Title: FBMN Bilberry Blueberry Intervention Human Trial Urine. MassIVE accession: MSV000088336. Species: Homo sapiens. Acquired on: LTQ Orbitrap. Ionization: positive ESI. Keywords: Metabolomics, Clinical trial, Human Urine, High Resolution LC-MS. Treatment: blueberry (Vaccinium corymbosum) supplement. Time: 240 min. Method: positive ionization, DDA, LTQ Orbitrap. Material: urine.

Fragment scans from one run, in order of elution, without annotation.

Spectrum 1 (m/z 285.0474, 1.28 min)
> 93.8560 / 0.103
> 93.8683 / 0.132
> 93.9052 / 0.085
> 120.0720 / 0.081
> 131.0763 / 0.081
> 131.1419 / 0.080
> 177.0676 / 1.000
> 195.8021 / 0.090
> 195.8774 / 0.074
> 195.9689 / 0.073
> 195.9938 / 0.072
> 196.0725 / 0.068
> 200.1812 / 0.120
> 270.1626 / 0.105

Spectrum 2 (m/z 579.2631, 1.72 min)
> 195.8549 / 0.094
> 195.9905 / 0.089
> 196.0105 / 0.071
> 196.0916 / 0.081
> 200.1791 / 0.115
> 226.1190 / 0.101
> 270.1282 / 0.073
> 272.1249 / 0.149
> 290.1351 / 1.000
> 340.8652 / 0.278
> 343.0836 / 0.108
> 352.8143 / 0.069
> 466.9760 / 0.146
> 571.5085 / 0.131

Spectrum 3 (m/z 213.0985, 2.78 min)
> 54.8930 / 0.118
> 54.9022 / 0.142
> 54.9052 / 0.124
> 54.9083 / 0.106
> 54.9127 / 0.092
> 54.9176 / 0.177
> 54.9247 / 0.098
> 54.9308 / 0.082
> 54.9330 / 0.105
> 54.9546 / 0.099
> 54.9664 / 0.109
> 54.9783 / 0.083
> 93.8761 / 0.086
> 185.1034 / 1.000

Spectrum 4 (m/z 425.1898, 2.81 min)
> 120.0628 / 0.089
> 131.1237 / 0.097
> 131.1555 / 0.061
> 180.0879 / 0.080
> 195.8604 / 0.084
> 195.8886 / 0.065
> 196.0110 / 0.071
> 196.0890 / 0.059
> 200.1775 / 0.097
> 270.1414 / 0.104
> 312.1307 / 1.000
> 340.9064 / 0.260
> 343.0858 / 0.064
> 352.8352 / 0.111

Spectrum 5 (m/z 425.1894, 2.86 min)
> 120.0572 / 0.105
> 131.0686 / 0.130
> 131.1726 / 0.103
> 142.8771 / 0.102
> 195.7805 / 0.132
> 195.8590 / 0.103
> 195.9428 / 0.143
> 200.1791 / 0.174
> 270.1281 / 0.137
> 312.1307 / 1.000
> 340.8875 / 0.448
> 343.0869 / 0.130
> 352.8170 / 0.170
> 409.1843 / 0.104

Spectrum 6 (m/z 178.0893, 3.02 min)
> 54.8938 / 0.143
> 54.9041 / 0.089
> 54.9079 / 0.242
> 54.9121 / 0.093
> 54.9198 / 0.190
> 54.9278 / 0.095
> 54.9312 / 0.112
> 54.9397 / 0.105
> 54.9422 / 0.121
> 54.9538 / 0.097
> 54.9572 / 0.094
> 105.0334 / 1.000
> 131.0687 / 0.103
> 162.0552 / 0.270

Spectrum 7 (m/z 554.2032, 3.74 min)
> 191.0892 / 0.104
> 192.0959 / 0.354
> 193.1025 / 0.150
> 195.8277 / 0.095
> 195.9024 / 0.095
> 195.9923 / 0.095
> 200.1776 / 0.111
> 210.1288 / 1.000
> 270.1345 / 0.119
> 340.8685 / 0.295
> 343.0784 / 0.098
> 352.8293 / 0.122
> 466.9676 / 0.152
> 474.8978 / 0.112

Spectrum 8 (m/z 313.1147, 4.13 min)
> 93.8578 / 0.049
> 93.8653 / 0.054
> 93.8798 / 0.036
> 93.9029 / 0.036
> 93.9180 / 0.061
> 93.9313 / 0.037
> 93.9649 / 0.039
> 181.0722 / 1.000
> 195.9002 / 0.040
> 200.1756 / 0.049
> 223.0830 / 0.107
> 247.0842 / 0.039
> 267.1251 / 0.142
> 295.1183 / 0.068

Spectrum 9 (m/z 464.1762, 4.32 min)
> 145.0499 / 0.227
> 163.0601 / 0.337
> 195.9072 / 0.083
> 195.9539 / 0.090
> 196.0620 / 0.090
> 196.1040 / 0.078
> 200.1759 / 0.084
> 270.1335 / 0.081
> 321.0818 / 1.000
> 339.0927 / 0.368
> 340.9242 / 0.224
> 343.0594 / 0.096
> 352.8277 / 0.092
> 409.1975 / 0.096

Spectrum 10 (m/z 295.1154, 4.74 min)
> 93.8632 / 0.132
> 93.8902 / 0.113
> 93.9028 / 0.133
> 93.9487 / 0.077
> 120.0581 / 0.082
> 131.1256 / 0.081
> 142.8782 / 0.077
> 150.0774 / 1.000
> 195.7879 / 0.083
> 195.8715 / 0.129
> 195.9847 / 0.085
> 200.1755 / 0.107
> 267.1328 / 0.101
> 270.1287 / 0.102

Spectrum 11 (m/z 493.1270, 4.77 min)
> 131.0938 / 0.065
> 195.8182 / 0.056
> 195.8723 / 0.062
> 195.9303 / 0.061
> 196.0080 / 0.061
> 200.1730 / 0.091
> 270.1716 / 0.079
> 331.0819 / 1.000
> 340.9099 / 0.190
> 340.9486 / 0.055
> 343.0717 / 0.059
> 352.8733 / 0.089
> 466.9581 / 0.097
> 480.3044 / 0.057

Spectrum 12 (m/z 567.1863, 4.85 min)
> 195.8686 / 0.171
> 195.8806 / 0.197
> 200.1735 / 0.164
> 259.0755 / 0.581
> 340.8709 / 0.415
> 343.0632 / 0.147
> 344.1284 / 1.000
> 377.1178 / 0.583
> 462.1706 / 0.270
> 466.9472 / 0.223
> 474.9456 / 0.154
> 479.1973 / 0.771
> 523.1867 / 0.788
> 549.1650 / 0.200

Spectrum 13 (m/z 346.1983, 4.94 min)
> 93.8708 / 0.105
> 93.8971 / 0.075
> 93.9060 / 0.074
> 93.9390 / 0.107
> 131.1445 / 0.075
> 187.1079 / 0.741
> 195.8310 / 0.066
> 195.9527 / 0.074
> 196.0410 / 0.064
> 200.1743 / 0.102
> 215.1029 / 1.000
> 328.1868 / 0.207
> 340.8897 / 0.258
> 343.0777 / 0.089

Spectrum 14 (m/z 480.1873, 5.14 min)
> 131.0610 / 0.051
> 131.1040 / 0.053
> 131.1622 / 0.059
> 195.8299 / 0.048
> 195.8563 / 0.047
> 195.9339 / 0.048
> 200.1753 / 0.080
> 203.0704 / 0.662
> 270.1389 / 0.070
> 304.1550 / 1.000
> 340.9125 / 0.187
> 343.0738 / 0.074
> 466.9590 / 0.110
> 474.9998 / 0.049

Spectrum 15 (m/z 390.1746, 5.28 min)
> 120.0595 / 0.124
> 131.1693 / 0.102
> 137.0598 / 1.000
> 195.8500 / 0.103
> 195.8779 / 0.125
> 195.9423 / 0.099
> 196.0081 / 0.108
> 196.0891 / 0.108
> 200.1757 / 0.135
> 214.1437 / 0.148
> 270.1331 / 0.159
> 340.8933 / 0.377
> 343.0521 / 0.121
> 352.8259 / 0.114

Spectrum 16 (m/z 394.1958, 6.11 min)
> 131.1219 / 0.126
> 131.1467 / 0.151
> 183.1023 / 0.116
> 195.8529 / 0.145
> 196.0177 / 0.164
> 196.0851 / 0.128
> 200.1748 / 0.182
> 201.1237 / 1.000
> 229.1185 / 0.882
> 235.1086 / 0.116
> 263.1033 / 0.242
> 340.8836 / 0.576
> 343.0760 / 0.184
> 376.1888 / 0.341

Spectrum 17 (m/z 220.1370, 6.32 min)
> 54.8953 / 0.151
> 54.9012 / 0.102
> 54.9047 / 0.107
> 54.9073 / 0.094
> 54.9134 / 0.233
> 54.9163 / 0.123
> 54.9265 / 0.085
> 54.9328 / 0.079
> 54.9374 / 0.102
> 54.9485 / 0.106
> 54.9595 / 0.083
> 195.9973 / 0.075
> 200.1734 / 0.073
> 203.1099 / 1.000

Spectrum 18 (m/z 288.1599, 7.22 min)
> 93.8994 / 0.133
> 93.9187 / 0.073
> 93.9256 / 0.103
> 93.9468 / 0.092
> 131.1369 / 0.089
> 195.8883 / 0.078
> 195.9641 / 0.077
> 196.0544 / 0.075
> 200.1736 / 0.109
> 203.0705 / 0.478
> 204.0740 / 1.000
> 270.1490 / 0.077
> 271.1697 / 0.084
> 271.2044 / 0.093

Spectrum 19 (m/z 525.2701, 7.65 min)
> 131.1398 / 0.105
> 195.8494 / 0.093
> 195.8878 / 0.136
> 195.9332 / 0.097
> 196.0698 / 0.086
> 200.1741 / 0.153
> 270.1201 / 0.141
> 340.9205 / 0.248
> 343.0642 / 0.103
> 349.2377 / 1.000
> 352.8133 / 0.114
> 409.1812 / 0.092
> 466.9450 / 0.177
> 474.9245 / 0.085

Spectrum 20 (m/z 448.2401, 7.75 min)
> 181.0866 / 0.052
> 195.9093 / 0.041
> 200.1750 / 0.050
> 237.1488 / 0.746
> 237.1869 / 0.056
> 270.1476 / 0.050
> 337.2512 / 0.071
> 340.9138 / 0.137
> 352.8422 / 0.058
> 412.2850 / 0.354
> 413.1808 / 1.000
> 430.2065 / 0.099
> 430.2948 / 0.297
> 431.1996 / 0.051

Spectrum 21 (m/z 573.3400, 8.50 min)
> 195.9163 / 0.086
> 196.0000 / 0.081
> 200.1736 / 0.081
> 257.2267 / 1.000
> 270.1429 / 0.093
> 340.8792 / 0.166
> 340.9076 / 0.144
> 340.9435 / 0.079
> 352.8389 / 0.097
> 433.2584 / 0.307
> 466.9236 / 0.116
> 477.2833 / 0.114
> 555.3312 / 0.142
> 571.5364 / 0.142

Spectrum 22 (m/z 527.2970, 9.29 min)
> 195.9102 / 0.084
> 195.9951 / 0.081
> 200.1755 / 0.089
> 255.2110 / 0.370
> 270.1416 / 0.118
> 273.2217 / 1.000
> 340.8905 / 0.269
> 340.9260 / 0.081
> 343.0623 / 0.081
> 352.8381 / 0.108
> 431.2449 / 0.199
> 449.2553 / 0.177
> 466.9427 / 0.127
> 509.2855 / 0.414

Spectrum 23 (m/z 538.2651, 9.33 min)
> 195.8752 / 0.139
> 195.9577 / 0.177
> 196.0506 / 0.131
> 196.0697 / 0.151
> 196.1286 / 0.117
> 200.1719 / 0.161
> 270.1780 / 0.146
> 340.9052 / 0.426
> 343.0530 / 0.121
> 345.2065 / 0.570
> 352.8829 / 0.116
> 466.9346 / 0.201
> 505.1042 / 0.119
> 521.2382 / 1.000

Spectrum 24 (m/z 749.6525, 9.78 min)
> 195.9794 / 0.076
> 196.0114 / 0.090
> 196.1694 / 0.079
> 200.1748 / 0.089
> 270.1302 / 0.111
> 340.9418 / 0.289
> 343.0781 / 0.073
> 352.8235 / 0.113
> 375.3301 / 1.000
> 466.9594 / 0.140
> 474.9056 / 0.092
> 480.2290 / 0.075
> 571.5062 / 0.185
> 672.4204 / 0.174

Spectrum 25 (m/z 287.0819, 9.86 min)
> 93.9171 / 0.121
> 93.9316 / 0.076
> 93.9747 / 0.083
> 93.9987 / 0.109
> 94.0256 / 0.093
> 120.0696 / 0.075
> 131.1685 / 0.063
> 177.0675 / 1.000
> 195.9304 / 0.104
> 196.0052 / 0.065
> 196.0950 / 0.114
> 196.1794 / 0.070
> 200.1733 / 0.101
> 270.1596 / 0.102

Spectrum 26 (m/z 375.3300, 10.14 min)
> 93.9356 / 0.068
> 94.0131 / 0.055
> 94.8656 / 0.046
> 120.0644 / 0.061
> 195.9696 / 0.047
> 196.2007 / 0.050
> 200.1742 / 0.062
> 211.2056 / 0.218
> 270.1437 / 0.062
> 313.2374 / 1.000
> 340.9181 / 0.062
> 340.9572 / 0.113
> 343.0450 / 0.046
> 352.8424 / 0.062

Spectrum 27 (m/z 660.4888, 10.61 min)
> 195.9508 / 0.114
> 195.9701 / 0.117
> 196.0342 / 0.133
> 196.0549 / 0.119
> 200.1713 / 0.131
> 270.1416 / 0.127
> 283.6851 / 0.280
> 340.9852 / 0.388
> 343.0469 / 0.150
> 352.8418 / 0.130
> 409.2175 / 0.122
> 466.9245 / 0.223
> 571.5402 / 0.252
> 643.4637 / 1.000

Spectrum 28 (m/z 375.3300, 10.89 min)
> 93.9106 / 0.180
> 93.9362 / 0.167
> 93.9957 / 0.183
> 120.0588 / 0.154
> 195.9731 / 0.180
> 196.0510 / 0.143
> 196.1620 / 0.144
> 200.1740 / 0.176
> 211.2063 / 0.267
> 270.1315 / 0.180
> 313.2372 / 1.000
> 340.9661 / 0.465
> 343.0528 / 0.155
> 352.8233 / 0.169

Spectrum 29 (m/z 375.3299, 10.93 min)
> 93.9098 / 0.132
> 93.9224 / 0.147
> 93.9842 / 0.118
> 195.9079 / 0.129
> 196.0042 / 0.112
> 196.0226 / 0.147
> 196.1352 / 0.118
> 200.1732 / 0.177
> 211.2055 / 0.238
> 270.1737 / 0.134
> 283.6852 / 0.227
> 313.2371 / 1.000
> 340.9598 / 0.425
> 343.0518 / 0.141

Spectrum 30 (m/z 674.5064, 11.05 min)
> 195.9475 / 0.086
> 196.0293 / 0.086
> 196.1446 / 0.075
> 200.1723 / 0.116
> 270.1666 / 0.074
> 340.9847 / 0.310
> 343.0526 / 0.083
> 352.8647 / 0.099
> 466.9349 / 0.129
> 503.3041 / 0.072
> 571.5668 / 0.138
> 571.6584 / 0.098
> 657.4785 / 1.000
> 672.3817 / 0.195

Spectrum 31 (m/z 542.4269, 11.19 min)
> 195.9264 / 0.149
> 195.9652 / 0.154
> 196.0435 / 0.145
> 196.1494 / 0.157
> 200.1713 / 0.200
> 270.1423 / 0.181
> 340.9847 / 0.284
> 341.0258 / 0.312
> 343.0526 / 0.115
> 352.8412 / 0.169
> 409.2067 / 0.124
> 466.9315 / 0.204
> 474.8930 / 0.133
> 525.3995 / 1.000

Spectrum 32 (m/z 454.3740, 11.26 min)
> 120.0772 / 0.143
> 195.9772 / 0.128
> 196.0501 / 0.151
> 196.1092 / 0.143
> 196.1828 / 0.110
> 200.1701 / 0.185
> 270.1710 / 0.171
> 324.1812 / 0.089
> 340.9396 / 0.472
> 343.0621 / 0.133
> 352.8742 / 0.153
> 363.7899 / 0.117
> 409.2533 / 0.121
> 437.3477 / 1.000

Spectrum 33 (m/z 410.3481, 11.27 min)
> 120.0600 / 0.110
> 131.1548 / 0.101
> 195.9075 / 0.100
> 195.9867 / 0.154
> 196.0430 / 0.118
> 196.0698 / 0.138
> 196.1328 / 0.084
> 196.1889 / 0.114
> 200.1715 / 0.139
> 270.1353 / 0.150
> 340.9801 / 0.375
> 343.0789 / 0.158
> 352.8249 / 0.167
> 393.3214 / 1.000

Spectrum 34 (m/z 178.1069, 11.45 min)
> 54.9038 / 0.193
> 54.9078 / 0.260
> 54.9138 / 0.267
> 54.9158 / 0.248
> 54.9187 / 0.313
> 54.9253 / 0.303
> 54.9299 / 0.320
> 54.9374 / 0.170
> 54.9459 / 0.213
> 54.9493 / 0.215
> 54.9624 / 0.171
> 54.9664 / 0.171
> 105.0333 / 1.000
> 162.0551 / 0.244

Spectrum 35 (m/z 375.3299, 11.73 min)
> 93.9348 / 0.172
> 93.9400 / 0.202
> 93.9529 / 0.223
> 94.0334 / 0.140
> 120.0624 / 0.147
> 195.9836 / 0.170
> 196.0427 / 0.171
> 200.1682 / 0.203
> 211.2057 / 0.204
> 270.1419 / 0.182
> 313.2379 / 1.000
> 340.9677 / 0.502
> 343.0726 / 0.151
> 352.8351 / 0.152
